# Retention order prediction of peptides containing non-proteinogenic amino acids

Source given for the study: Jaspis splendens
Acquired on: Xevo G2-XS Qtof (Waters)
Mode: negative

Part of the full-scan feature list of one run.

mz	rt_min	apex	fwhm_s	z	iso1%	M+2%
102.939	11.64	2.4e2	1	-	-	-
102.933	11.64	3.2e2	1	-	-	-
485.281	11.65	3.9e2	2	-	-	-
199.847	11.65	4.6e2	1	-	-	-
485.301	11.65	2.7e2	1	-	-	-
198.867	11.66	4.2e2	1	-	-	-
325.185	11.66	2.9e2	1	-	-	-
112.989	11.66	3.9e2	1	-	-	-
326.190	11.67	2.2e2	1	-	-	-
182.986	11.68	2.3e2	3	-	-	-
299.788	11.68	2.2e2	1	-	-	-
713.180	11.68	3.2e2	1	-	-	-
117.926	11.68	2.4e2	1	-	-	-
202.852	11.68	2.4e2	1	-	-	-
228.854	11.68	4.0e2	2	-	-	-
117.931	11.69	3.2e2	1	-	-	-
713.193	11.69	3.3e2	1	-	-	-
216.853	11.69	2.7e2	1	-	-	-
637.150	11.69	3.5e2	2	-	-	-
98.936	11.69	3.1e2	2	-	-	-
325.172	11.70	3.8e2	1	-	-	-
98.943	11.70	2.9e2	1	-	-	-
228.852	11.70	3.7e2	2	-	-	-
112.986	11.70	3.8e2	1	-	-	-
198.861	11.71	4.3e2	1	-	-	-
102.933	11.71	3.5e2	1	-	-	-
145.926	11.71	2.3e2	1	-	-	-
98.938	11.71	4.0e2	2	-	-	-
99.932	11.71	4.0e2	1	-	-	-
202.858	11.72	3.7e2	1	-	-	-
115.929	11.72	2.7e2	2	-	-	-
182.990	11.72	2.7e2	2	-	-	-
102.931	11.72	2.4e2	2	-	-	-
115.926	11.73	4.2e2	2	-	-	-
184.870	11.73	3.5e2	1	-	-	-
637.142	11.73	3.0e2	1	-	-	-
117.930	11.73	2.6e2	1	-	-	-
228.855	11.73	4.8e2	1	-	-	-
145.922	11.73	4.4e2	0	-	-	-
216.851	11.73	2.4e2	1	-	-	-
714.182	11.73	2.1e2	1	-	-	-
713.189	11.74	3.7e2	1	-	-	-
98.936	11.74	2.4e2	1	-	-	-
112.982	11.74	2.6e2	2	-	-	-
144.932	11.74	3.2e2	1	-	-	-
198.863	11.74	2.7e2	1	-	-	-
201.873	11.75	2.2e2	1	-	-	-
117.924	11.75	2.3e2	1	-	-	-
184.871	11.75	4.4e2	2	1	11	-
485.279	11.75	4.3e2	2	-	-	-
112.989	11.76	3.7e2	1	-	-	-
325.179	11.76	3.2e2	1	-	-	-
383.709	11.76	4.6e2	1	-	-	-
198.868	11.76	5.3e2	1	-	-	-
325.193	11.77	5.1e2	1	-	-	-
199.857	11.77	2.2e2	1	-	-	-
637.152	11.77	3.5e2	2	-	-	-
99.932	11.77	3.2e2	1	-	-	-
339.198	11.77	2.8e2	1	-	-	-
185.863	11.77	3.3e2	1	-	-	-
182.990	11.77	3.5e2	1	-	-	-
102.930	11.78	2.6e2	2	-	-	-
228.860	11.78	3.5e2	1	-	-	-
198.864	11.78	5.2e2	2	-	-	-
202.860	11.78	3.6e2	1	-	-	-
145.923	11.78	2.1e2	2	-	-	-
99.932	11.79	4.5e2	1	-	-	-
117.930	11.79	3.9e2	1	-	-	-
216.851	11.79	2.6e2	1	-	-	-
469.786	11.79	2.4e2	0	-	-	-
117.927	11.79	2.2e2	1	-	-	-
216.855	11.79	3.2e2	1	-	-	-
926.229	11.79	2.6e2	1	-	-	-
637.146	11.80	3.8e2	2	1	45	24
713.180	11.80	3.7e2	1	-	-	-
185.867	11.80	2.5e2	1	-	-	-
98.946	11.81	2.3e2	1	-	-	-
202.858	11.81	3.0e2	3	-	-	-
182.983	11.81	2.3e2	1	-	-	-
228.853	11.81	4.0e2	2	-	-	-
199.859	11.81	3.4e2	1	-	-	-
101.939	11.81	3.0e2	1	-	-	-
98.938	11.82	4.2e2	1	-	-	-
117.929	11.82	2.7e2	2	-	-	-
101.942	11.82	2.4e2	1	-	-	-
325.181	11.82	4.1e2	1	-	-	-
102.933	11.82	3.4e2	3	-	-	-
112.994	11.82	2.6e2	1	-	-	-
713.191	11.83	3.5e2	1	1	51	-
98.942	11.83	2.4e2	1	-	-	-
216.855	11.83	2.2e2	3	-	-	-
202.862	11.83	3.2e2	2	-	-	-
637.155	11.83	3.3e2	1	-	-	-
115.933	11.83	2.5e2	1	-	-	-
339.203	11.83	2.3e2	1	-	-	-
713.179	11.83	3.3e2	2	1	55	-
112.984	11.84	4.9e2	1	-	-	-
187.945	11.84	2.4e2	1	-	-	-
115.929	11.85	3.8e2	1	-	-	-
326.196	11.85	2.5e2	1	-	-	-
714.184	11.85	3.0e2	1	-	-	-
112.987	11.86	2.8e2	1	-	-	-
383.710	11.86	2.4e2	1	1	32	-
383.705	11.87	2.9e2	0	-	-	-
145.928	11.87	3.3e2	1	-	-	-
486.286	11.87	2.7e2	2	-	-	-
325.183	11.87	5.7e2	1	-	-	-
485.287	11.87	4.0e2	1	-	-	-
102.938	11.87	2.4e2	1	-	-	-
202.857	11.88	2.5e2	1	-	-	-
339.197	11.89	2.3e2	3	-	-	-
116.939	11.89	4.0e2	1	-	-	-
102.936	11.90	2.8e2	1	-	-	-
117.924	11.90	2.5e2	1	-	-	-
713.203	11.90	2.2e2	1	-	-	-
112.984	11.90	5.5e2	1	-	-	-
637.151	11.90	2.8e2	1	-	-	-
182.992	11.90	2.2e2	1	-	-	-
99.922	11.90	4.9e2	1	-	-	-
228.849	11.90	2.6e2	2	-	-	-
485.279	11.90	3.5e2	3	-	-	-
638.156	11.90	2.8e2	2	-	-	-
200.874	11.91	4.0e2	2	-	-	-
198.870	11.91	2.8e2	1	-	-	-
637.131	11.91	2.5e2	1	-	-	-
485.291	11.91	4.4e2	1	-	-	-
325.193	11.91	3.9e2	1	-	-	-
383.716	11.91	2.4e2	1	-	-	-
202.861	11.91	2.4e2	1	-	-	-
383.697	11.91	2.5e2	1	-	-	-
228.856	11.92	5.1e2	1	-	-	-
184.864	11.92	5.5e2	4	-	-	-
198.862	11.92	4.0e2	1	-	-	-
202.856	11.92	2.4e2	1	-	-	-
145.919	11.92	2.2e2	1	-	-	-
145.928	11.93	2.8e2	0	-	-	-
117.928	11.93	2.7e2	2	-	-	-
182.994	11.93	2.5e2	1	-	-	-
713.201	11.93	2.4e2	1	-	-	-
102.931	11.94	3.5e2	2	-	-	-
339.202	11.94	3.1e2	3	-	-	-
115.916	11.96	4.5e2	2	-	-	-
485.289	11.97	4.0e2	2	-	-	-
198.865	11.97	4.3e2	2	-	-	-
713.189	11.97	3.8e2	3	-	-	-
637.148	11.98	4.5e2	3	1	61	-
101.928	11.98	4.6e2	1	-	-	-
115.927	11.98	4.3e2	1	-	-	-
117.929	11.98	2.4e2	1	-	-	-
98.942	11.99	2.9e2	1	-	-	-
102.933	11.99	3.6e2	1	-	-	-
182.983	11.99	3.1e2	1	-	-	-
637.170	11.99	2.4e2	1	-	-	-
485.287	11.99	4.1e2	1	-	-	-
198.864	12.00	4.3e2	1	-	-	-
198.869	12.00	2.5e2	1	-	-	-
202.857	12.00	3.6e2	2	-	-	-
199.860	12.00	3.6e2	2	-	-	-
383.701	12.00	3.4e2	1	-	-	-
182.988	12.00	2.9e2	1	-	-	-
216.851	12.00	2.2e2	2	-	-	-
485.280	12.00	5.1e2	1	-	-	-
201.851	12.01	2.6e2	2	-	-	-
326.183	12.01	2.3e2	1	-	-	-
198.868	12.01	3.5e2	1	-	-	-
228.862	12.02	2.7e2	1	-	-	-
339.195	12.02	2.3e2	2	-	-	-
485.288	12.02	2.8e2	1	-	-	-
713.191	12.02	2.3e2	1	-	-	-
101.940	12.02	3.3e2	1	-	-	-
182.990	12.02	3.0e2	2	-	-	-
637.175	12.03	3.7e2	1	-	-	-
102.929	12.03	2.5e2	1	-	-	-
184.865	12.04	5.5e2	2	-	-	-
485.296	12.04	3.8e2	1	-	-	-
383.701	12.04	2.5e2	1	-	-	-
112.986	12.04	4.5e2	1	-	-	-
339.198	12.04	3.3e2	1	-	-	-
485.279	12.04	5.3e2	3	-	-	-
185.866	12.04	2.4e2	1	-	-	-
144.929	12.05	5.3e2	1	-	-	-
99.933	12.05	3.6e2	1	-	-	-
228.851	12.05	3.2e2	1	-	-	-
383.707	12.05	2.4e2	3	-	-	-
199.848	12.05	4.0e2	1	-	-	-
637.143	12.06	3.7e2	1	-	-	-
228.856	12.06	2.5e2	1	-	-	-
713.181	12.06	2.5e2	1	-	-	-
199.850	12.06	5.2e2	2	-	-	-
713.172	12.07	2.6e2	1	1	70	-
102.935	12.07	2.8e2	1	-	-	-
115.929	12.07	2.3e2	1	-	-	-
339.202	12.07	3.4e2	1	-	-	-
925.242	12.07	2.9e2	1	-	-	-
184.865	12.07	5.7e2	1	-	-	-
637.155	12.07	3.8e2	1	-	-	-
102.931	12.08	2.6e2	2	-	-	-
98.939	12.08	3.9e2	1	-	-	-
637.140	12.08	2.8e2	1	-	-	-
326.182	12.08	2.2e2	1	-	-	-
